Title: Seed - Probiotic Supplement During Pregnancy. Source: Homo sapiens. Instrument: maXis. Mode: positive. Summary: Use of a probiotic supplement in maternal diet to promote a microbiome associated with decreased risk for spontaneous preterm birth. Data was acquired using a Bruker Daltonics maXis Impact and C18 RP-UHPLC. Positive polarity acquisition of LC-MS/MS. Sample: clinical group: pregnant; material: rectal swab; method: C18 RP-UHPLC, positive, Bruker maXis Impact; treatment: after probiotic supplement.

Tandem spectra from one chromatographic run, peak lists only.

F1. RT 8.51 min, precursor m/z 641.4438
vs, >70%: 641.443 | w, <10%: 337.110; 639.434; 345.207; 638.392; 639.347; 125.096; 325.200

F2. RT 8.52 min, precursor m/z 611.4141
vs, >70%: 611.414 | s, 30-70%: 609.349 | w, <10%: 317.177; 609.417; 609.853; 561.862; 561.377; 507.266; 609.481

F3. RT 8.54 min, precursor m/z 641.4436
vs, >70%: 641.443 | w, <10%: 639.449; 449.263

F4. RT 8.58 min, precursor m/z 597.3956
vs, >70%: 597.397 | m, 10-30%: 574.395 | w, <10%: 595.412; 574.897; 261.133; 109.100; 251.127; 575.395

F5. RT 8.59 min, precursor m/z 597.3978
vs, >70%: 597.398 | m, 10-30%: 574.395 | w, <10%: 574.902; 261.128; 115.074; 595.875; 595.418; 188.106

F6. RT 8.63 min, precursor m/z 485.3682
vs, >70%: 485.367 | m, 10-30%: 483.379

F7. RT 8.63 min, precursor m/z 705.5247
vs, >70%: 705.521 | m, 10-30%: 365.141 | w, <10%: 703.512; 542.449; 703.447; 702.522; 702.448; 366.146; 703.771

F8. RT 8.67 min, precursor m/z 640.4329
vs, >70%: 640.433 | w, <10%: 638.428; 637.394; 638.510; 637.437; 273.185

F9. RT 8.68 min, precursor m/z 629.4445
vs, >70%: 115.075 | s, 30-70%: 387.239 | m, 10-30%: 445.280; 627.457; 97.065; 311.186; 626.421; 369.225; 503.322; 329.196; 427.280; 561.374; 185.119; 157.107 | w, <10%: 621.431; 627.396; 573.295; 117.089

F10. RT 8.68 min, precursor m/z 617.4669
vs, >70%: 617.468 | s, 30-70%: 540.012 | m, 10-30%: 477.996; 558.025; 393.973; 476.000; 455.993 | w, <10%: 413.983; 415.978; 331.959; 351.963; 317.175; 353.958; 615.460; 457.989; 115.074; 541.011; 329.960

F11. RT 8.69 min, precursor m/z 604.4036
vs, >70%: 604.405 | w, <10%: 601.419; 602.462; 601.476; 216.988; 261.112; 263.013

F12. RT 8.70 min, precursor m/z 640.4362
vs, >70%: 640.435 | w, <10%: 325.200; 637.415; 638.921; 337.113; 97.065; 317.181; 638.363; 637.368; 637.469; 159.115; 638.408; 638.462; 637.736; 637.517; 365.140

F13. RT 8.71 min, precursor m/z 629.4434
vs, >70%: 115.076 | s, 30-70%: 626.923; 626.423; 627.427 | m, 10-30%: 387.245; 445.283; 231.162; 311.187; 81.031; 505.346; 329.189 | w, <10%: 97.066; 315.099; 117.092; 343.130; 259.039; 561.370; 344.138

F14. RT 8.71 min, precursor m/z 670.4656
vs, >70%: 670.465 | w, <10%: 667.403; 667.526; 668.520; 668.401; 667.894; 667.087; 357.051

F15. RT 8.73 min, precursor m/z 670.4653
vs, >70%: 670.466 | w, <10%: 667.482; 667.395; 668.456; 667.893; 668.520; 667.442

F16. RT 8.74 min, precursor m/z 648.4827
vs, >70%: 337.107 | m, 10-30%: 338.113; 117.092; 175.134; 645.468 | w, <10%: 87.044; 99.081; 115.074; 157.125; 233.177; 646.386; 137.107; 645.375; 108.087; 646.476; 101.096; 100.088

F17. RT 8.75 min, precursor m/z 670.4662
vs, >70%: 670.466 | w, <10%: 667.518; 668.409

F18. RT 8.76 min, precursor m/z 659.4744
vs, >70%: 389.257; 447.300; 117.091; 175.135 | s, 30-70%: 505.343; 313.201; 331.211; 233.178; 621.429; 563.379; 657.499 | m, 10-30%: 448.305; 157.104; 186.125; 371.245; 506.345; 99.080; 622.435

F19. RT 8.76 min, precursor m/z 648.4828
vs, >70%: 337.108 | s, 30-70%: 117.092 | m, 10-30%: 175.135; 108.086; 645.492; 115.076; 137.106; 157.124; 338.112; 87.044 | w, <10%: 645.437; 99.078; 646.437; 233.176; 645.886; 645.388; 116.077; 97.061

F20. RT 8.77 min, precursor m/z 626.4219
vs, >70%: 623.041; 626.419 | m, 10-30%: 624.044 | w, <10%: 541.020; 603.922; 603.416; 623.392; 559.028; 540.011; 542.020; 622.042; 478.996; 477.994; 604.423; 623.483; 480.003; 624.437; 623.879

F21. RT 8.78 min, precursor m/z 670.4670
vs, >70%: 670.467 | w, <10%: 407.209; 667.423

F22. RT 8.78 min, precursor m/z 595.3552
vs, >70%: 595.355 | m, 10-30%: 539.292 | w, <10%: 540.297; 593.393; 465.218; 483.232; 521.273; 593.339; 466.222; 493.280; 592.386; 484.231; 443.336; 517.337; 462.461

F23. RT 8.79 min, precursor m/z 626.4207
vs, >70%: 623.041; 626.422 | m, 10-30%: 624.046; 541.016 | w, <10%: 603.416; 479.004; 623.396; 603.917; 622.043; 540.019; 477.999; 559.022; 604.425; 456.997; 413.983; 623.870; 331.954; 414.985

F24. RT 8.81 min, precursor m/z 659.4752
vs, >70%: 117.091; 447.298; 389.256 | s, 30-70%: 175.134; 505.341; 621.429; 563.388; 331.213; 313.203; 506.346 | m, 10-30%: 233.177; 115.076; 657.490; 371.248; 622.428; 390.260; 445.285; 564.388

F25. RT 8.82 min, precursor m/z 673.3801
vs, >70%: 670.466; 670.968 | s, 30-70%: 671.470 | w, <10%: 673.380; 669.960; 407.209

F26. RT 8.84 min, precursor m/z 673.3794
vs, >70%: 670.465; 670.967 | s, 30-70%: 671.468 | m, 10-30%: 669.959; 673.379 | w, <10%: 407.209; 408.211; 669.456

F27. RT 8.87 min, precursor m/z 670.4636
vs, >70%: 670.462 | w, <10%: 667.427; 667.086; 459.327; 668.434; 668.523; 668.081; 667.764; 667.960; 667.527

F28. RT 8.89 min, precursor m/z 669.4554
vs, >70%: 669.456 | w, <10%: 667.086; 666.750; 667.438; 667.500; 667.758; 667.396; 311.300; 666.454; 197.009; 365.139

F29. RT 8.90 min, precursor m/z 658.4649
vs, >70%: 115.075 | s, 30-70%: 655.445; 387.239; 445.282 | m, 10-30%: 655.945; 656.444; 311.186; 329.196; 117.093; 173.118; 99.080; 503.324; 389.247; 156.096; 369.226; 561.377; 559.352; 447.296

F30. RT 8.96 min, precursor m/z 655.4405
vs, >70%: 655.440 | w, <10%: 337.105; 632.935; 338.110; 652.423; 632.433; 653.441; 339.113; 633.427; 652.934; 652.083; 115.075; 633.950; 561.367; 331.211; 359.218; 445.286
